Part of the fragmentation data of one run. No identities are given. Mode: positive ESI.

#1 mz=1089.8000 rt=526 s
m/e        I [%]
1054.8304  8
1053.8275  57
1052.8247  100
1051.8215  70
730.5630   3
729.5596   20
728.5560   63
727.5525   73
690.5408   6
689.5374   8
684.5660   3
683.5627   2
673.5316   3
672.5292   11
671.5263   13
477.3576   4
347.2576   4
95.0851    3

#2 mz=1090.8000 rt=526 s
m/e        I [%]
1055.8380  3
1054.8328  30
1053.8302  75
1052.8275  100
1051.8237  70
730.5651   9
729.5616   33
728.5577   63
727.5543   70
690.5425   7
689.5403   9
683.5622   3
673.5356   5
672.5317   13
671.5288   15
477.3578   3
347.2574   5
95.0854    3

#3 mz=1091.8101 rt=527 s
m/e        I [%]
1055.8336  13
1054.8323  46
1053.8302  83
1052.8271  100
730.5633   16
729.5615   37
728.5577   78
727.5538   29
700.5571   4
691.5406   4
690.5396   8
689.5341   4
673.5398   4
672.5311   15
671.5258   6
347.2582   4
95.0867    4
81.0710    5

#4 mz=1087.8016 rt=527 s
m/e        I [%]
1052.8242  40
1051.8213  100
728.5560   16
727.5525   67
699.5569   2
689.5368   7
683.5606   3
672.5293   2
671.5259   13
477.3578   3
347.2579   3

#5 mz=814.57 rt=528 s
m/e        I [%]
537.2761   5
536.2744   52
535.2709   100
534.2632   21
508.2770   4
507.2779   9
462.2386   7
461.2347   7
448.2228   2
447.2177   4
435.2534   3

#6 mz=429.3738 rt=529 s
m/e        I [%]
429.3738   23
411.3639   17
311.2957   21
175.1127   18
165.0912   100
163.1122   16
159.1172   23
135.1173   20
123.1174   16
121.1018   25
109.1018   20
97.1018    16
95.0861    44
83.0862    18
81.0705    35
71.0862    23
69.0707    23
57.0707    31

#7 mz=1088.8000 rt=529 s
m/e        I [%]
1053.8209  19
1052.8185  100
1051.8153  92
745.5554   3
729.5567   6
728.5518   46
727.5483   78
699.5532   2
690.5356   4
689.5325   8
683.5574   3
672.5256   8
671.5220   15
477.3561   4
347.2556   3
95.0846    3
81.0691    2

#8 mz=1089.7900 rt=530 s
m/e        I [%]
1054.8235  8
1053.8213  59
1052.8184  100
1051.8151  70
730.5577   2
729.5557   19
728.5516   56
727.5481   66
690.5347   6
689.5327   8
683.5573   2
673.5277   3
672.5251   11
671.5220   13
477.3553   3
347.2556   4
95.0846    3
81.0692    2

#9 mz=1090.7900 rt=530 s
m/e        I [%]
1055.8087  3
1054.8232  33
1053.8218  81
1052.8181  100
1051.8156  71
730.5577   8
729.5551   31
728.5515   61
727.5479   70
690.5338   6
689.5309   8
673.5280   6
672.5236   12
671.5219   14
477.3533   4
347.2568   4
95.0858    5
81.0704    3

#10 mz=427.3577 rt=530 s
m/e        I [%]
245.2259   35
177.1633   25
175.1481   31
149.1320   28
147.1169   22
137.1323   30
135.1169   40
123.1170   35
121.1013   100
109.1014   69
107.0858   58
95.0860    72
93.0704    25
83.0860    74
81.0704    37
69.0704    46
63.9494    44
55.0549    20

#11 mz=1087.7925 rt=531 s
m/e        I [%]
1052.8181  38
1051.8151  100
745.5583   3
728.5515   15
727.5482   65
689.5317   7
683.5586   2
672.5242   2
671.5216   12
477.3552   2
347.2559   3

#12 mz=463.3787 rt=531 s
m/e        I [%]
445.3664   28
417.3721   20
181.0859   17
179.0702   22
177.0912   100
165.0546   24
139.0754   50
137.0598   26
107.0859   16
97.1014    21
95.0858    23
85.1017    16
83.0861    33
81.0703    21
71.0862    31
69.0705    52
57.0706    40
55.0549    16

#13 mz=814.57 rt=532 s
m/e        I [%]
537.2763   5
536.2731   50
535.2697   100
534.2626   24
508.2795   5
507.2778   7
462.2371   6
461.2339   8
448.2188   2
447.2166   5
435.2531   3

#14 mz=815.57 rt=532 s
m/e        I [%]
537.2764   33
536.2730   100
535.2686   71
534.2621   13
509.2840   2
508.2798   9
507.2839   4
463.2376   4
462.2366   9
461.2328   5
448.2212   5
447.2164   3
436.2579   3
435.2530   2

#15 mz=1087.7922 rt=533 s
m/e        I [%]
1053.8234  19
1052.8181  100
1051.8148  90
745.5612   2
729.5571   7
728.5513   46
727.5480   76
699.5546   2
690.5403   3
689.5322   8
683.5590   3
672.5251   6
671.5225   15
477.3590   2
347.2551   3
101.0712   4
95.0859    5
81.0704    5

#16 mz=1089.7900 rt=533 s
m/e        I [%]
1054.8208  8
1053.8210  61
1052.8187  100
1051.8152  72
746.5595   3
729.5555   20
728.5514   58
727.5483   69
690.5334   5
689.5339   6
672.5261   10
671.5206   11
477.3568   3
347.2543   5
95.0859    4
81.0702    5

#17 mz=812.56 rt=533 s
m/e        I [%]
535.2706   100
534.2628   38
533.2548   3
507.2758   8
462.2384   5
461.2333   15
447.2174   8

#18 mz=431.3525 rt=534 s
m/e        I [%]
207.1010   11
193.0858   13
189.0910   11
179.0703   9
167.0701   100
165.0910   20
165.0546   12
151.0753   25
109.1010   7
97.1014    9
95.0859    10
85.1016    13
83.0859    16
81.0704    10
71.0861    27
69.0704    23
57.0705    34
55.0549    8

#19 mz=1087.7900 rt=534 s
m/e        I [%]
1052.8171  38
1051.8146  100
745.5594   3
728.5515   14
727.5479   63
689.5334   6
683.5600   3
672.5269   2
671.5217   12
477.3561   2
347.2567   3
95.0857    3
81.0703    3

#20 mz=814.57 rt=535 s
m/e        I [%]
537.2763   6
536.2738   50
535.2702   100
534.2629   23
508.2800   4
507.2780   8
462.2375   6
461.2329   8
448.2194   3
447.2170   4
435.2537   2

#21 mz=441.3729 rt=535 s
m/e        I [%]
245.2265   31
231.2108   36
175.1483   33
151.1483   19
149.1327   25
137.1324   24
135.1169   36
133.1012   21
123.1171   36
121.1014   63
119.0859   18
109.1015   100
107.0859   47
97.1015    20
95.0860    85
83.0860    22
81.0705    27
69.0706    27

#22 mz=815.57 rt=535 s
m/e        I [%]
538.2799   2
537.2768   32
536.2737   100
535.2693   71
534.2632   12
509.2827   2
508.2806   8
507.2828   4
463.2394   4
462.2372   9
461.2338   5
448.2207   4
447.2181   3
436.2572   2
435.2530   2

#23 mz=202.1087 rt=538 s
m/e        I [%]
202.1087   14
179.0928   7
162.0866   5
161.0821   100
134.0712   4
121.0638   4
120.0557   15
119.0606   3
93.0452    4
79.0295    5
68.0501    3

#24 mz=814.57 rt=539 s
m/e        I [%]
537.2761   6
536.2734   51
535.2698   100
534.2625   24
508.2793   4
507.2776   8
463.2382   2
462.2375   7
461.2334   9
448.2191   3
447.2178   5
435.2543   3

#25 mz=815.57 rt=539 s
m/e        I [%]
538.2786   2
537.2762   29
536.2731   100
535.2686   71
534.2625   13
509.2812   3
508.2802   8
507.2814   5
463.2403   4
462.2364   10
461.2335   4
448.2206   5
447.2169   3
436.2555   3
435.2528   2

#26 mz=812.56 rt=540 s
m/e        I [%]
535.2711   100
534.2632   37
533.2550   4
519.2378   2
507.2762   8
462.2393   5
461.2340   17
447.2179   9

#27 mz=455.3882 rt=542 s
m/e        I [%]
175.1481   38
161.1326   52
149.1323   65
147.1167   35
135.1169   60
133.1013   40
123.1169   71
121.1012   84
119.0858   36
109.1014   69
107.0859   79
97.1016    38
95.0860    100
93.0702    48
83.0860    39
81.0703    70
69.0704    45
63.9094    74

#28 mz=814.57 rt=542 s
m/e        I [%]
537.2761   6
536.2734   49
535.2700   100
534.2625   23
508.2796   4
507.2772   8
462.2375   7
461.2332   7
448.2206   2
447.2172   5
435.2555   2

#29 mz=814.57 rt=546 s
m/e        I [%]
537.2758   5
536.2730   49
535.2696   100
534.2625   25
508.2783   4
507.2769   10
462.2385   7
461.2334   8
448.2162   2
447.2173   5
435.2545   3

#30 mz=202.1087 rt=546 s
m/e        I [%]
202.1090   11
179.0924   6
162.0857   6
161.0820   100
159.1161   3
134.0713   3
121.0633   4
120.0557   15
119.0603   4
93.0452    4
79.0295    5

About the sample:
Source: Euphorbiaceae
Acquired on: Q-Exactive Plus
Preparation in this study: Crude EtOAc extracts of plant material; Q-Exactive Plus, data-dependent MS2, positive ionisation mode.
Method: Q-Exactive Plus, ddMS2, positive mode
Material: plant crude extract
Extract: ethyl acetate
Setting: New Caledonia
Data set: New Caledonian Euphorbiaceae part1
Accession: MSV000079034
